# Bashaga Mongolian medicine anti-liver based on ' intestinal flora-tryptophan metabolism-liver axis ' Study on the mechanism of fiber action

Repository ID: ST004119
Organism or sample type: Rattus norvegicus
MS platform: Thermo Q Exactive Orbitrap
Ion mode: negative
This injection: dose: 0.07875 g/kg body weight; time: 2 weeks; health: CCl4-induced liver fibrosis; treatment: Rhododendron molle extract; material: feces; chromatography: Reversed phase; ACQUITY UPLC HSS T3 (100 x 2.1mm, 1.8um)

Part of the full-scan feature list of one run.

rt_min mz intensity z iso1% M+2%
6.27 536.323 1.1e6 1 40 -
6.27 521.243 7.3e5 1 32 -
6.27 541.315 6.3e5 - - -
6.27 558.304 5.8e5 1 35 -
6.31 424.247 5.0e6 1 20 3
6.31 487.343 1.8e6 1 34 -
6.31 143.864 1.6e6 - - -
6.34 523.304 1.4e6 1 29 -
6.38 485.327 4.6e6 - - -
6.38 377.270 1.4e6 1 27 -
6.45 141.867 2.8e6 - - -
6.45 122.893 1.2e6 - - -
6.45 580.328 1.1e6 1 34 -
6.49 321.207 3.1e6 1 19 -
6.49 596.323 1.3e6 1 38 9
6.49 469.296 5.8e5 1 33 -
6.56 311.223 2.9e6 1 19 -
6.56 305.176 2.3e6 1 21 -
6.59 239.129 2.3e6 1 15 -
6.59 195.138 1.9e6 1 11 -
6.67 483.312 1.7e6 1 30 -
6.70 313.238 3.3e6 1 20 2
6.70 447.312 1.2e6 1 32 -
6.70 503.338 6.9e5 1 30 -
6.74 143.864 1.1e6 - - -
6.74 455.317 8.1e5 1 28 -
6.77 438.262 1.4e7 1 21 4
6.77 389.270 6.6e6 1 25 3
6.81 457.332 2.5e7 1 31 5
6.81 525.320 1.3e6 1 34 6
6.81 301.238 7.4e5 - - -
6.85 471.311 6.7e6 1 32 -
6.85 535.273 5.4e6 1 33 -
6.85 141.867 2.1e6 - - -
6.88 487.343 1.7e6 1 29 -
6.88 505.354 1.3e6 1 33 -
6.95 214.879 2.5e6 - - -
6.95 241.899 1.7e6 - - -
6.95 168.886 1.1e6 - - -
6.95 195.905 8.9e5 - - -
6.95 146.938 8.8e5 - - -
6.95 216.876 7.8e5 - - -
6.95 190.928 7.2e5 - - -
6.99 141.867 2.0e6 - - -
7.03 197.807 1.5e6 - - -
7.03 279.233 1.4e6 1 18 -
7.03 195.810 1.2e6 - - -
7.03 243.899 9.8e5 - - -
7.06 315.254 2.6e6 1 19 -
7.06 141.867 2.0e6 - - -
7.06 335.223 1.1e6 - - -
7.06 199.804 7.1e5 - - -
7.10 479.301 1.1e7 1 31 -
7.10 433.296 6.0e6 1 28 -
7.10 453.301 1.6e6 1 28 -
7.10 579.226 8.9e5 - - -
7.10 501.283 6.0e5 1 27 -
7.14 285.207 2.7e6 - - -
7.17 825.588 2.4e6 - - -
7.17 116.927 2.2e6 - - -
7.21 849.623 1.3e7 1 68 21
7.21 476.278 4.1e6 1 17 -
7.21 485.327 3.0e6 1 26 -
7.21 457.332 2.9e6 1 30 -
7.21 293.179 2.8e6 - - -
7.21 535.273 9.8e5 - - -
7.21 877.619 6.0e5 - - -
7.24 391.285 6.6e8 1 27 4
7.24 783.577 3.6e8 1 53 15
7.24 307.191 1.1e8 1 18 2
7.24 437.290 4.3e7 1 28 4
7.24 805.559 2.2e7 1 58 14
7.24 427.262 1.4e7 1 27 35
7.24 289.181 1.4e7 1 19 -
7.24 491.210 9.8e6 1 34 8
7.24 836.488 7.5e6 - - -
7.24 449.327 7.4e6 1 29 -
7.24 837.493 6.8e6 1 51 12
7.24 615.389 4.0e6 - - -
7.24 580.327 3.1e6 1 48 -
7.24 821.533 2.4e6 1 62 -
7.24 841.619 2.0e6 - - -
7.24 245.191 1.6e6 - - -
7.24 699.483 1.6e6 1 38 -
7.24 265.148 1.4e6 1 10 -
7.24 534.192 1.2e6 1 22 -
7.24 460.083 9.5e5 - - -
7.24 443.055 9.4e5 - - -
7.24 325.184 9.1e5 - - -
7.24 505.239 8.9e5 - - -
7.24 641.463 8.2e5 - - -
7.24 537.289 7.0e5 1 21 -
7.27 459.273 7.2e6 1 25 -
7.27 521.294 5.5e6 1 30 -
7.27 471.311 3.4e6 1 37 -
7.27 523.309 2.8e6 1 40 -
7.27 449.244 1.8e6 - - -
7.27 863.602 1.8e6 1 62 -
7.27 432.056 1.2e6 - - -
7.27 313.238 1.0e6 - - -
7.27 515.305 1.0e6 1 47 -
7.27 454.281 9.6e5 - - -
7.27 165.018 8.6e5 - - -
7.27 867.531 8.5e5 1 60 -
7.27 873.548 7.7e5 - - -
7.27 434.053 6.7e5 - - -
7.27 433.063 6.6e5 - - -
7.27 391.073 6.5e5 - - -
7.27 375.179 6.4e5 - - -
7.27 474.208 5.9e5 - - -
7.27 445.052 5.8e5 - - -
7.27 451.240 5.8e5 - - -
7.27 135.970 5.7e5 - - -
7.31 389.270 2.6e7 1 27 16
7.31 781.562 9.5e6 1 57 -
7.31 337.205 9.1e6 1 19 27
7.31 476.263 3.3e6 1 24 -
7.31 392.169 1.4e6 - - -
7.31 132.867 1.2e6 - - -
7.31 803.543 1.2e6 1 64 -
7.31 425.246 9.6e5 - - -
7.31 521.242 7.4e5 - - -
7.31 134.864 6.9e5 - - -
7.31 422.183 6.6e5 - - -
7.34 315.254 4.5e6 - - -
7.34 187.860 1.6e6 - - -
7.34 162.838 1.2e6 - - -
7.34 143.864 1.1e6 - - -
7.34 189.857 1.1e6 - - -
7.34 564.331 9.2e5 - - -
7.38 461.327 1.0e6 1 32 -
7.38 172.829 7.3e5 - - -
7.49 455.317 4.8e7 1 31 5
7.49 141.867 1.7e6 - - -
7.49 847.608 1.5e6 1 55 -
7.49 214.879 1.4e6 - - -
7.49 504.369 9.4e5 1 33 -
7.49 616.158 9.0e5 1 33 87
7.49 601.247 8.4e5 1 39 -
7.49 608.208 8.1e5 1 34 -
7.49 415.281 7.9e5 1 22 -
7.49 540.294 7.1e5 - - -
7.49 501.322 6.0e5 1 37 -
7.52 535.273 1.6e6 1 35 -
7.52 489.322 1.0e6 1 25 -
7.52 473.327 9.0e5 1 27 -
7.56 538.354 1.0e6 1 40 -
7.56 174.955 9.4e5 - - -
7.59 540.331 1.1e6 1 29 -
7.59 122.893 7.4e5 - - -
7.63 433.332 1.1e6 1 24 4
7.67 349.238 3.9e6 1 21 -
7.67 271.228 3.7e6 1 17 2
7.67 461.327 1.0e6 1 31 -
7.70 452.278 2.2e7 1 24 4
7.70 197.807 1.4e6 1 3 -
7.70 520.266 9.7e5 - - -
7.70 146.938 8.4e5 - - -
7.70 132.867 7.2e5 - - -
7.70 552.203 6.8e5 - - -
7.70 168.886 5.8e5 - - -
7.74 311.223 5.5e6 1 19 -
7.74 481.353 7.9e5 1 34 -
7.74 241.899 7.0e5 - - -
7.88 540.331 1.3e7 1 27 5
7.88 557.321 9.7e5 1 27 7
7.88 480.309 5.7e5 1 24 -
7.92 309.207 6.8e6 1 20 2
7.92 291.197 6.7e5 1 21 -
7.92 434.072 5.8e5 - - -
8.03 449.327 5.4e6 1 29 4
8.03 295.228 1.2e6 1 20 -
8.03 481.353 9.3e5 1 35 -
8.03 429.297 7.4e5 1 22 -
8.07 483.312 1.3e6 1 29 -
8.10 455.317 1.1e7 1 31 -
8.10 478.294 2.9e6 1 24 -
8.10 373.205 2.0e6 1 19 4
8.14 436.283 4.3e6 1 24 -
8.14 537.289 1.2e6 1 31 -
8.14 289.181 9.2e5 - - -
8.14 405.301 6.3e5 1 24 -
8.21 457.333 3.2e6 1 34 -
8.25 363.254 4.2e6 1 23 -
8.28 566.346 3.5e6 1 27 5
8.28 132.867 6.7e5 - - -
8.32 233.154 2.0e6 1 17 -
8.32 243.899 1.3e6 - - -
8.32 511.304 9.5e5 1 24 -
8.32 602.179 7.4e5 1 32 89
8.32 190.928 6.4e5 - - -
8.43 375.254 5.7e5 1 25 -
8.46 313.238 3.1e6 1 19 -
8.46 453.301 1.9e6 1 32 -
8.50 328.249 1.1e6 1 19 -
8.54 297.243 2.1e7 1 19 2
8.54 462.299 1.7e6 1 28 -
8.54 485.327 1.6e6 1 30 -
8.54 397.168 1.6e6 1 26 11
8.54 422.108 8.5e5 1 22 52
